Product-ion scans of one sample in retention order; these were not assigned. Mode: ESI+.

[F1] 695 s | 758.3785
149.0773 21
167.0904 71
221.1321 22
225.0910 51
239.1452 65
240.1431 16
285.0728 25
299.1287 100
300.1286 29
301.1241 22
341.0916 20
355.1449 43
356.1462 20
359.1115 59
360.1045 28
415.1215 54
416.1281 21
429.1811 79

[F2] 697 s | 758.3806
149.0779 14
167.0918 42
221.1308 15
225.0916 29
239.1469 35
281.1129 32
299.1256 100
300.1251 29
301.1280 16
341.0901 15
355.1447 37
359.1058 52
360.1068 17
361.1024 15
415.1251 34
429.1787 27
503.2150 16
504.2148 14

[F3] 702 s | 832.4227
149.0748 14
169.0835 13
221.1313 26
239.1470 55
240.1511 20
281.1033 19
285.0771 23
299.1265 97
300.1288 22
341.1031 14
355.1449 100
356.1469 34
357.1517 17
359.1047 13
415.1360 19
416.1210 14
606.4349 12
829.8641 12

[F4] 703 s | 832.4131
167.0937 27
221.1300 10
225.0912 16
239.1470 44
281.1104 16
285.0680 17
299.1285 56
300.1268 20
341.0923 14
355.1464 100
356.1439 23
357.1402 15
359.1122 26
360.1090 12
373.1555 15
415.1181 18
429.1785 15
430.1930 9

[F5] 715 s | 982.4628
223.1118 24
225.0919 20
285.0719 14
299.1239 38
301.1290 10
342.0960 10
355.1451 100
356.1442 13
357.1331 20
359.1079 55
360.1094 17
371.1798 31
373.1649 12
429.1776 42
430.1767 15
431.1669 11
445.2149 12
446.2152 10

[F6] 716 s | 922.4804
167.0887 10
223.1147 9
225.0962 10
285.0767 8
299.1223 25
300.1232 12
301.1282 9
341.0907 8
355.1473 100
356.1490 30
357.1483 13
359.1018 21
360.1066 14
371.1800 27
372.1840 11
429.1788 31
430.1800 12
445.2133 16

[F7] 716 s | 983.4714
223.1115 14
225.0880 20
281.1066 13
285.0714 29
299.1301 32
300.1221 10
303.0861 10
341.0929 10
355.1436 100
356.1479 61
359.1069 29
360.1048 10
371.1750 45
372.1765 12
375.1607 12
429.1771 17
430.1841 21
981.8444 10

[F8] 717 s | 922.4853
267.0562 13
269.0453 10
285.0734 36
299.1190 20
301.1390 9
341.0945 17
355.1437 100
356.1504 23
357.1423 15
359.1058 49
371.1790 29
372.1778 15
372.3210 8
373.1767 17
415.1223 8
429.1768 26
430.1868 9
445.2295 17

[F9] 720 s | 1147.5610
285.0724 9
297.1443 12
299.1289 29
301.1234 7
355.1449 100
356.1441 29
357.1464 17
359.1054 39
360.1008 10
361.1049 8
371.1799 49
372.1838 23
373.1752 17
429.1826 41
430.1829 14
431.1765 12
445.2179 23
446.2061 10

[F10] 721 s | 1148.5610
223.1120 10
239.1467 12
285.0740 10
299.1290 31
355.1461 100
356.1485 31
357.1469 19
359.1048 33
360.1074 18
361.0994 11
371.1808 61
372.1841 22
373.1732 26
429.1822 39
430.1821 16
431.1785 15
445.2139 27
446.2115 12

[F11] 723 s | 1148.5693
223.1122 14
285.0726 11
297.1483 11
299.1266 38
300.1309 8
355.1459 100
356.1460 26
357.1468 31
359.1069 32
371.1794 62
372.1813 28
373.1728 24
429.1784 47
430.1827 21
431.1797 21
445.2144 31
446.2201 15
447.2174 17

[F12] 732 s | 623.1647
290.0097 9
332.0278 10
334.0195 6
350.0396 6
352.0356 11
374.0444 6
394.0552 22
414.0685 11
416.0632 14
456.0843 15
458.0841 5
476.0948 18
478.0914 32
540.1213 77
541.1243 15
558.1359 26
559.1411 5
623.1646 100

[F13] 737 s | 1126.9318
109.1256 4
158.9948 5
227.0026 12
253.1514 4
283.0802 39
380.3516 5
430.9969 7
445.0765 4
445.1632 98
446.1687 10
447.1696 4
704.7616 26
705.7578 6
722.7819 5
964.8604 23
965.8447 20
966.8519 10
1126.9293 100

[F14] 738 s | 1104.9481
197.1767 2
243.9878 3
265.3094 3
300.3568 4
646.7514 2
664.7626 10
665.7700 3
680.7875 4
681.8027 3
681.8421 3
682.7798 100
683.7813 58
684.7873 13
685.7854 2
924.8668 3
942.8629 2

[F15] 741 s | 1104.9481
227.0114 5
233.0903 3
264.3291 4
282.3377 3
300.3562 5
310.9624 3
442.4746 3
664.7490 5
665.7725 3
680.7841 5
681.8053 6
682.6926 4
682.7760 100
682.9613 3
683.7829 40
684.7905 12
942.8749 4
959.7398 3

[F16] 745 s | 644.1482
114.9806 8
147.1153 12
151.1511 9
157.0352 10
159.1530 9
177.1506 11
193.0474 10
224.9981 9
252.1812 10
261.1547 11
265.3080 9
267.1311 12
288.9960 10
294.1735 11
368.2105 12
481.1139 8
506.2793 11
644.1500 100

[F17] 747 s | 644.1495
158.9665 7
204.9407 8
265.0890 7
305.2813 10
325.1970 8
326.6643 9
335.0674 8
346.9194 7
354.4132 8
373.1667 8
406.8933 8
419.2478 7
444.9516 8
468.8890 8
482.8148 7
515.9581 8
621.3992 8
644.1548 100

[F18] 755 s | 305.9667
147.0395 9
171.9001 13
172.9005 31
174.9414 13
178.9102 16
190.9144 34
202.9221 18
208.9288 36
215.9474 15
218.9170 17
224.9466 26
226.0518 11
226.9434 100
228.9841 10
237.9397 10
254.9469 22
255.9440 10
282.9468 22

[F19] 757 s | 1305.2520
217.0933 5
411.0868 6
626.7424 5
684.1110 15
685.1067 7
686.0843 6
686.1149 10
702.1090 100
703.1115 21
704.1129 56
705.1002 6
712.1105 7
714.1072 12
849.7431 5
890.8765 5
892.0861 5
894.7245 5
1047.3153 6

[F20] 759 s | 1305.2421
193.1634 6
567.4252 7
622.1522 21
644.1572 10
684.0822 11
685.1183 6
686.0675 8
686.1106 9
702.1107 100
703.1158 17
704.1091 38
705.1067 10
706.1380 7
712.1151 13
817.5214 6
851.1254 6
938.8002 8
1305.2491 44

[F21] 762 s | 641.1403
266.9791 26
297.1604 27
308.7018 22
318.7199 23
319.2661 20
321.2124 22
428.4829 26
430.0813 23
464.9204 26
483.0197 22
505.0061 28
538.9829 28
551.7700 25
585.5484 21
602.1525 100
603.1396 35
617.7900 21
641.1368 29

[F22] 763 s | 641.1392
295.2509 18
300.9752 20
389.3159 18
416.4564 17
434.4219 26
439.4263 21
448.0256 21
484.9778 20
505.9740 17
549.8580 19
554.1124 18
558.8458 20
560.7986 17
592.8533 17
602.1505 100
603.0826 16
603.1463 47
603.1840 25

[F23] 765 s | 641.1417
219.1518 11
247.1861 11
251.0012 10
288.1892 11
292.0574 9
299.1295 11
307.0641 12
383.0117 10
418.0550 9
429.9707 10
501.2466 10
518.1364 11
576.7902 10
602.1529 100
603.1406 15
615.3849 10
622.1658 12
641.1366 16

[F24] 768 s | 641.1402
244.0083 23
309.1769 15
358.9152 16
386.9951 17
393.0887 15
412.9716 19
437.9351 16
451.1112 21
499.9675 18
540.1035 15
562.1523 17
577.9525 19
578.6479 14
582.1274 18
602.1504 100
603.1515 37
622.1522 32
641.1446 33

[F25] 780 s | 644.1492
201.0977 7
217.0134 7
247.1127 10
247.9913 8
269.9947 8
270.9788 10
299.6841 11
313.1661 7
343.2984 6
404.2543 9
463.1088 7
472.8816 7
483.2077 6
484.4500 7
584.1490 7
602.1528 40
603.1541 17
644.1445 100

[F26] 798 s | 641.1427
135.1085 17
223.1449 16
226.9532 15
232.9828 12
243.1688 17
297.1704 12
302.0135 12
319.3354 12
321.1401 11
460.1240 13
479.0597 15
540.0786 20
540.1130 12
540.3276 17
544.0578 13
602.1520 100
603.1638 25
637.0137 13

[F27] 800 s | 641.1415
247.1289 20
249.0487 17
251.1819 16
279.0435 18
293.1345 17
358.0678 19
412.0126 17
419.2647 14
441.1932 17
467.1429 20
467.4726 15
472.3910 14
504.5117 22
535.0930 19
582.1497 22
602.1480 100
622.1726 14
641.1474 18

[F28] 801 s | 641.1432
200.1225 12
220.0410 14
310.7063 11
313.1918 9
324.2154 9
432.0909 12
438.1192 12
464.9337 15
478.0655 9
526.7723 13
540.1182 16
562.1342 10
585.0865 11
602.0978 10
602.1577 100
603.1545 16
629.1563 11
641.1343 15

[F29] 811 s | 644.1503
106.0127 5
240.1078 6
269.0834 7
274.1745 4
274.9920 4
287.0027 4
297.9375 5
371.0325 5
374.1124 4
405.1992 4
458.0911 4
479.0562 5
507.2362 5
602.1484 34
618.0688 4
622.1457 9
640.1085 5
644.1506 100

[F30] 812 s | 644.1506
185.0947 7
221.0809 7
269.0117 6
293.0512 8
304.7091 7
338.7001 6
347.0321 6
392.9574 8
403.1704 6
432.2437 7
478.0965 9
479.0824 7
520.1000 6
520.8885 6
538.1216 6
602.1569 27
640.1180 6
644.1507 100

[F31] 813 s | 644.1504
131.1155 10
155.1414 11
250.0573 9
265.1638 13
316.2696 10
323.1662 7
330.0393 10
370.9383 10
404.1111 8
429.9390 7
457.0959 10
492.0869 8
518.1036 10
522.1246 7
602.0391 7
602.1562 28
638.1067 9
644.1538 100

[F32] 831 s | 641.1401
239.1228 15
245.1312 19
285.1657 15
358.3241 16
403.1359 16
403.2607 14
409.0306 16
413.1540 15
442.0556 15
458.0415 12
464.9372 14
479.1427 14
507.2423 13
520.9709 13
574.9510 12
582.1597 20
602.1494 100
603.1391 24

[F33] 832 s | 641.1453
125.0167 15
299.0591 12
308.8040 11
361.2549 16
363.9456 11
370.1173 16
409.2338 11
416.4365 11
436.1189 12
438.1368 13
540.0996 13
557.2187 12
582.1362 18
593.2119 11
602.1517 100
603.1551 23
624.7064 11
641.1451 20

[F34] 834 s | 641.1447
134.0473 8
219.1136 9
261.1553 10
343.2135 8
362.8370 37
383.9536 8
390.9930 8
393.0656 10
413.1104 8
422.1700 9
466.1635 8
480.3944 8
554.9200 8
582.1389 10
602.1472 100
603.1550 15
620.1077 8
641.1394 12

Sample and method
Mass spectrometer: maXis
Run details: method: maXis Q-TOF, C18, positive ESI; run type: blank
Project: 3DAtta texana fungus garden
